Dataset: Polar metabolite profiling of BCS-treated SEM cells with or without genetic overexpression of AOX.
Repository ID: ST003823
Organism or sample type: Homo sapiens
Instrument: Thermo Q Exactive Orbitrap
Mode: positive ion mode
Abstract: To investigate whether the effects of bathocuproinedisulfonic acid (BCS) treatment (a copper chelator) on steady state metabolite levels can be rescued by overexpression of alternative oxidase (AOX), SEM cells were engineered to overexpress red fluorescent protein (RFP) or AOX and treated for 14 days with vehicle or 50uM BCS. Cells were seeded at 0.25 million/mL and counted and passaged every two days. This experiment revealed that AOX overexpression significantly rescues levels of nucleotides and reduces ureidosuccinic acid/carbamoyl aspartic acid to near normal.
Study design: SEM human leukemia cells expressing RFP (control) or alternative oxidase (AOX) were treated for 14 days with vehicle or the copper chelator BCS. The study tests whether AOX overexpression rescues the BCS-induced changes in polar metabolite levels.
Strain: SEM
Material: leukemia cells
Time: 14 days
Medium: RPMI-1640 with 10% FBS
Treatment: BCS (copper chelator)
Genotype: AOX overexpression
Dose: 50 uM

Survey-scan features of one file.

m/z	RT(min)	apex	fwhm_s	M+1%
433.037	11.89	3.3e4	6	-
428.081	11.92	8.6e4	17	-
410.071	11.92	4.7e4	14	-
263.087	11.94	2.2e5	12	-
830.418	11.94	5.1e4	9	-
249.071	11.97	1.6e5	11	-
618.067	11.97	1.3e5	51	-
245.076	11.97	9.5e4	12	-
262.887	11.97	7.8e4	11	-
164.920	11.97	7.8e4	12	-
271.053	11.97	4.2e4	6	-
296.044	11.97	4.0e4	66	-
244.023	11.97	3.7e4	8	-
823.923	11.97	3.5e4	37	-
142.938	12.00	1.8e5	14	-
175.180	12.00	9.6e4	64	-
215.080	12.00	6.4e4	9	-
621.933	12.02	6.6e4	8	-
705.789	12.02	4.2e4	26	-
231.158	12.02	3.2e4	340	-
310.109	12.02	3.1e4	11	-
547.971	12.05	3.5e5	17	24
506.957	12.05	1.9e5	21	-
523.970	12.07	1.8e5	15	23
524.954	12.07	8.0e4	15	-
563.945	12.07	5.9e4	17	-
97.028	12.07	5.2e4	18	-
412.106	12.07	4.8e4	9	-
97.027	12.07	3.9e4	15	-
561.965	12.07	3.3e4	12	-
384.075	12.10	2.4e5	14	14
444.029	12.10	2.4e5	21	-
389.030	12.10	1.6e5	14	15
528.925	12.10	7.6e4	21	29
621.313	12.10	7.6e4	12	-
710.644	12.10	5.7e4	32	-
405.006	12.10	5.2e4	17	-
171.101	12.10	4.6e4	165	-
569.950	12.10	4.1e4	17	-
990.909	12.10	3.8e4	12	-
